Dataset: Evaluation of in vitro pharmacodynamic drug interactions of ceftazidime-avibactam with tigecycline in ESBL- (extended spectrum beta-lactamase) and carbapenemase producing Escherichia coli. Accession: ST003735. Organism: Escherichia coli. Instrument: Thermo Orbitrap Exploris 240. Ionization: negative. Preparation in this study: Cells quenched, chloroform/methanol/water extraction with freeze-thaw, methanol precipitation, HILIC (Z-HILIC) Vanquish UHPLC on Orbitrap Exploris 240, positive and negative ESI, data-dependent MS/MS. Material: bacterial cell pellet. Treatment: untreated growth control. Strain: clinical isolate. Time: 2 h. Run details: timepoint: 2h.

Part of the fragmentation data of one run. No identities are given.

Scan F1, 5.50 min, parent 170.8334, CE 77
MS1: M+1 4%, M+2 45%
+++, >33%: 170.8334
+, <8%: 85.4019,45.5840,61.6882,117.7245,93.4481,55.3350,43.7597,94.2273,50.8577,45.1301

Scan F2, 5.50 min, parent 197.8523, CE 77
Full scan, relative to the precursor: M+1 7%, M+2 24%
+++, >33%: 61.9885

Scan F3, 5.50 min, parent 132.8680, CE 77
+++, >33%: 132.8681
+, <8%: 42.1801,68.2913,51.8219,45.2463,41.6231

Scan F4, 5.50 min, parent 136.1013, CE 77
+++, >33%: 136.1008
++, 8-33%: 133.8622,94.2655
+, <8%: 54.3875,93.5305,114.6323

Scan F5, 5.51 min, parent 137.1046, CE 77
+++, >33%: 137.1048
+, <8%: 46.0016

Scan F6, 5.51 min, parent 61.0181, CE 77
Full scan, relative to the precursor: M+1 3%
+++, >33%: 61.0182

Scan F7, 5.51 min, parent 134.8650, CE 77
+++, >33%: 134.8656
+, <8%: 113.0406,112.9464,105.0683

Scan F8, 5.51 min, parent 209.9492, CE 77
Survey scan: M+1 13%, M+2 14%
+++, >33%: 61.9885
++, 8-33%: 209.9498,185.8594,81.0683

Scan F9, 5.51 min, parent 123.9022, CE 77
+++, >33%: 123.9023
++, 8-33%: 52.3851,104.4953,48.2593,45.9864,52.8670

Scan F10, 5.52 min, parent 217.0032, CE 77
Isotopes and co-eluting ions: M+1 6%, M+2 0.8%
+++, >33%: 59.0139
++, 8-33%: 174.9926
+, <8%: 217.0038

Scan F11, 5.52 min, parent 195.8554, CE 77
+++, >33%: 61.9885

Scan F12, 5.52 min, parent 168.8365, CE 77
+++, >33%: 168.8363
++, 8-33%: 72.1267,85.1158,54.7404
+, <8%: 60.5879,70.9825

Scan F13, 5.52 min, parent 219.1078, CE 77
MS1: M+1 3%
+++, >33%: 137.1048
+, <8%: 160.3046,102.6008,68.1964,75.0462,73.7869

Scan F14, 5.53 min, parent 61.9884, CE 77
+++, >33%: 61.9885
+, <8%: 45.9935

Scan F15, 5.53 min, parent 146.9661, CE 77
+++, >33%: 61.9885
+, <8%: 45.9936

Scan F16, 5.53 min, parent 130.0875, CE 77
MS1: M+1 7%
+++, >33%: 130.0875
+, <8%: 42.5195

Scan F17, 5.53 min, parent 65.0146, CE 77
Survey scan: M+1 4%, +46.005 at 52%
+++, >33%: 65.0146
+, <8%: 51.9994

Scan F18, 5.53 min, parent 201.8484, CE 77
+++, >33%: 59.0139,61.9884
+, <8%: 198.1488,67.0525

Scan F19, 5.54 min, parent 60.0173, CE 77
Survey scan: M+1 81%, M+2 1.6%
+++, >33%: 60.0173

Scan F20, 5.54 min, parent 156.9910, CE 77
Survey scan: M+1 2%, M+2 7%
+++, >33%: 59.0139
+, <8%: 41.0395,82.0402,102.1278

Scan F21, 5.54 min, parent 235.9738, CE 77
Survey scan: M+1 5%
+++, >33%: 59.0140
++, 8-33%: 52.1611,142.0167
+, <8%: 115.6425

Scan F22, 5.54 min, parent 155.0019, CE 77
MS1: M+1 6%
+++, >33%: 147.9866,55.8497,41.4992,82.3132,60.4899

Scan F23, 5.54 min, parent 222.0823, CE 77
+++, >33%: 61.9884
++, 8-33%: 123.9026
+, <8%: 91.5503

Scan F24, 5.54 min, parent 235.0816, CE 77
+++, >33%: 137.1045,59.0139
++, 8-33%: 58.0200

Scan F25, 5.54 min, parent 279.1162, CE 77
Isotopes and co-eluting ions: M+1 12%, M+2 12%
+++, >33%: 137.1046
++, 8-33%: 65.5589,207.7084,50.1819,66.2933

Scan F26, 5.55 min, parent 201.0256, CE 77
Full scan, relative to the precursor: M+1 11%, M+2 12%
+++, >33%: 59.0139
++, 8-33%: 201.0257
+, <8%: 157.0358

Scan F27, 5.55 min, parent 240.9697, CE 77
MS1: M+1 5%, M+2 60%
+++, >33%: 59.0139
++, 8-33%: 62.9692,148.4141,54.2928

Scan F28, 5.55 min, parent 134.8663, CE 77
+++, >33%: 134.8655
+, <8%: 101.0763,105.8878

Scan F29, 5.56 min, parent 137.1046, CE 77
+++, >33%: 137.1047
+, <8%: 46.0015

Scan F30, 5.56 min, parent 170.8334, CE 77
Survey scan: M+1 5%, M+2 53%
+++, >33%: 170.8332
++, 8-33%: 49.3105
+, <8%: 150.2172,53.7745,50.4919,70.6050

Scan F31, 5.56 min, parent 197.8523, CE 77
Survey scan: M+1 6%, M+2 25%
+++, >33%: 61.9884
+, <8%: 45.9936

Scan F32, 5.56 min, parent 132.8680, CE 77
+++, >33%: 132.8681
+, <8%: 40.9392,63.4775,90.3352

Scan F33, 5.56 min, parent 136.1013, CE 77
+++, >33%: 136.1007
+, <8%: 96.7264,100.4330,67.1370,60.9628

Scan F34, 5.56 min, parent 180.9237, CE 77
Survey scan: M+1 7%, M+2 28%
+++, >33%: 83.0253
++, 8-33%: 44.9400,180.9235,47.9903

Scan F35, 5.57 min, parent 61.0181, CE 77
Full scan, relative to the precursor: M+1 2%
+++, >33%: 61.0181

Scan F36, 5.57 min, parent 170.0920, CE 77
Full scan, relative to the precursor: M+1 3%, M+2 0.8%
+++, >33%: 153.0653,170.0920,72.0093
++, 8-33%: 109.0755,97.0758

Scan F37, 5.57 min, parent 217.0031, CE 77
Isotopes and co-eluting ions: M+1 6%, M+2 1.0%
+++, >33%: 59.0139
++, 8-33%: 174.9926,217.0030

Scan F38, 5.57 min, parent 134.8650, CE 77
+++, >33%: 134.8655
+, <8%: 87.8802,63.9903

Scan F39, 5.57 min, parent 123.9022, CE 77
+++, >33%: 123.9022
++, 8-33%: 67.8022
+, <8%: 52.0321,81.3802,63.0877

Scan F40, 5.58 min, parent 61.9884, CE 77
+++, >33%: 61.9884
+, <8%: 45.9935

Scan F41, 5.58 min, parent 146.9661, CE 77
+++, >33%: 61.9884

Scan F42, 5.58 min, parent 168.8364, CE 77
+++, >33%: 168.8367
++, 8-33%: 152.0624,105.3664,51.9563,59.3805,65.3287

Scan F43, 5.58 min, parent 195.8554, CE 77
+++, >33%: 61.9884

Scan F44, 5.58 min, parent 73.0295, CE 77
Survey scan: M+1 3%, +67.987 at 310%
+++, >33%: 73.0296
+, <8%: 49.3107

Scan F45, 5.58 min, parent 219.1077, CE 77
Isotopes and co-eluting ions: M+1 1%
+++, >33%: 137.1048
+, <8%: 59.0140

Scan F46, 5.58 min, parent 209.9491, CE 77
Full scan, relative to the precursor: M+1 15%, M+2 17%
+++, >33%: 61.9884
++, 8-33%: 209.9496,150.4504,47.6173,99.1602,95.4175

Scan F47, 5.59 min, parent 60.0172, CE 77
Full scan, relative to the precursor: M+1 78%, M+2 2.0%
+++, >33%: 60.0173

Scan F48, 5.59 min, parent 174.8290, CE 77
+++, >33%: 174.8290
++, 8-33%: 50.2511,53.3622,125.6241,96.4415

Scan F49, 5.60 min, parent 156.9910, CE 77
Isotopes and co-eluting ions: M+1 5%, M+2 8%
+++, >33%: 59.0139
++, 8-33%: 112.9225
+, <8%: 51.9301

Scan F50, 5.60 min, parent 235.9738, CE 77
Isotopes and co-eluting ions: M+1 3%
+++, >33%: 59.0139
++, 8-33%: 160.1366
+, <8%: 129.8641,60.3288,167.6830

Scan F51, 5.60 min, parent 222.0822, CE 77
+++, >33%: 61.9884
++, 8-33%: 123.9026
+, <8%: 95.0380,59.0050

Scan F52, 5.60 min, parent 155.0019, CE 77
+++, >33%: 60.6648,47.9185,56.6425,63.6989,53.2572,48.4068

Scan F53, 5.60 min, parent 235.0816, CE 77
+++, >33%: 137.1049,59.0139
++, 8-33%: 126.1170,78.0188

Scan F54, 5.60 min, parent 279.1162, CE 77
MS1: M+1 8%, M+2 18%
+++, >33%: 137.1047
++, 8-33%: 52.5024,122.6721,61.2008,270.7102,57.7140

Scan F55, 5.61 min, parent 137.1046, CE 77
+++, >33%: 137.1047
+, <8%: 136.8631,137.0774,137.1264,137.0820,137.1491,137.1324

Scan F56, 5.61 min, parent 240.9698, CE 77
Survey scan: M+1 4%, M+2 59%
+++, >33%: 59.0139
+, <8%: 197.1225,89.9354

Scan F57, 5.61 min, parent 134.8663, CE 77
+++, >33%: 134.8656
+, <8%: 128.9465,120.2567

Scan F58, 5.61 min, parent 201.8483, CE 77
+++, >33%: 59.0139,61.9884
++, 8-33%: 60.0172,158.0368

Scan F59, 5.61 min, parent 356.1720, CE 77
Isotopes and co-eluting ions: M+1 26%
+++, >33%: 202.7921,267.6721,242.6001,61.9333

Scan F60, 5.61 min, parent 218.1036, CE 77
+++, >33%: 59.0140,88.0406,146.0837,58.9064,136.1003,55.9188,164.9556

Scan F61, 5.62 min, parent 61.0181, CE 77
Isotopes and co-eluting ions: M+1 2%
+++, >33%: 61.0182

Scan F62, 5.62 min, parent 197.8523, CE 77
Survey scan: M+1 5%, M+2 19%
+++, >33%: 61.9884

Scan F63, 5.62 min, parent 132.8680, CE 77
+++, >33%: 132.8681
+, <8%: 49.1429,87.4915,53.0997,64.1996,121.0572,55.6153

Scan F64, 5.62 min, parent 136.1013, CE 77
+++, >33%: 136.1007
+, <8%: 61.3225,78.9861

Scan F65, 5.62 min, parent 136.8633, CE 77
+++, >33%: 137.1047
+, <8%: 136.8630,137.0768,137.1495,137.0684

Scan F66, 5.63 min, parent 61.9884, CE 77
+++, >33%: 61.9885
+, <8%: 45.9935

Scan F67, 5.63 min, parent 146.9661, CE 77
+++, >33%: 61.9885
+, <8%: 45.9935

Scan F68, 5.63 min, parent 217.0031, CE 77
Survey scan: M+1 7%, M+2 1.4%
+++, >33%: 59.0139,174.9927
+, <8%: 217.0040

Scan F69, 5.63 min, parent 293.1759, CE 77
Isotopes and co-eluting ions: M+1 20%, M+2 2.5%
+++, >33%: 221.1551,236.1055,220.1472
++, 8-33%: 71.0139
+, <8%: 192.1164,157.1321

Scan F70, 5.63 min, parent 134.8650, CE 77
+++, >33%: 134.8656
+, <8%: 67.4633,41.0066,115.8023

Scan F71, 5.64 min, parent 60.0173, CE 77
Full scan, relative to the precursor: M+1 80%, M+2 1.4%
+++, >33%: 60.0173

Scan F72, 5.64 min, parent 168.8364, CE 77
+++, >33%: 168.8365
+, <8%: 94.0484,75.6766,59.8042,44.0972,71.7000,138.9706,52.6389

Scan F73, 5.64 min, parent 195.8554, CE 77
+++, >33%: 61.9884

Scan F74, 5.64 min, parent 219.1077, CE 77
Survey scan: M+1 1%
+++, >33%: 137.1047
+, <8%: 59.0139

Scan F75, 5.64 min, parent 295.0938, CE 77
+++, >33%: 137.1049
++, 8-33%: 195.1854,59.0140

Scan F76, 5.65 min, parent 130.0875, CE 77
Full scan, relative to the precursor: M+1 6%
+++, >33%: 130.0875
+, <8%: 130.1130,130.1285

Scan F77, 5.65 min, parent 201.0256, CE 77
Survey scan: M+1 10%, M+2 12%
+++, >33%: 59.0139
+, <8%: 157.0358,201.0251

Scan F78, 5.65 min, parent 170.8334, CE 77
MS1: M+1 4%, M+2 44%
+++, >33%: 170.8336
+, <8%: 41.0036

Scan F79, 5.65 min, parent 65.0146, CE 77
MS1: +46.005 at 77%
+++, >33%: 65.0146
+, <8%: 58.1443

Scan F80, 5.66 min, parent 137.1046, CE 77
+++, >33%: 137.1047
+, <8%: 136.8632,137.1325,137.0773

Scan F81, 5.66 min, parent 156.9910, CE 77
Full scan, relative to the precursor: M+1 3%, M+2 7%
+++, >33%: 59.0139
+, <8%: 128.0955

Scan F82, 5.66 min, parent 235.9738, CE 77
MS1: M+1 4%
+++, >33%: 59.0140
++, 8-33%: 84.9783,77.0510,70.8941
+, <8%: 96.0767

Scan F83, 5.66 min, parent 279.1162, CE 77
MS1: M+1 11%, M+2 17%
+++, >33%: 137.1047
++, 8-33%: 279.1181,59.0140
+, <8%: 186.2347,245.2809

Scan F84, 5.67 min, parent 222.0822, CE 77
+++, >33%: 61.9884
++, 8-33%: 123.9025
+, <8%: 109.4607,97.5070,124.5328,58.1526,71.1571,120.7957

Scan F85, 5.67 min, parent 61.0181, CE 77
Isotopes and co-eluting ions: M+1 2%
+++, >33%: 61.0181

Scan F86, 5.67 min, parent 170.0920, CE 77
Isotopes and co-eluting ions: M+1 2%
+++, >33%: 153.0653,170.0917,72.0091
++, 8-33%: 109.0757

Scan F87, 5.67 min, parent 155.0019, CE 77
+++, >33%: 102.4463,87.2136,61.4156,93.7581,47.6672,45.8948,73.4218,79.9726,41.7542

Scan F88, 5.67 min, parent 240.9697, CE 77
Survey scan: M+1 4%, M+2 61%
+++, >33%: 59.0139
++, 8-33%: 197.0863,185.1869,192.8842

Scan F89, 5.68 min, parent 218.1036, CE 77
+++, >33%: 88.0407,146.0829,136.1014,59.0140,150.0803
++, 8-33%: 60.0173

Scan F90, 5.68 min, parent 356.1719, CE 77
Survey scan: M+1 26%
+++, >33%: 61.9886,137.6481,283.4413,236.7511,180.5174,70.4014,132.2131,201.9868

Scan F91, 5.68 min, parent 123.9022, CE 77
+++, >33%: 123.9021
++, 8-33%: 59.2451,45.8413,68.1996,56.2510,120.5757,43.4070,45.0244
+, <8%: 83.4178
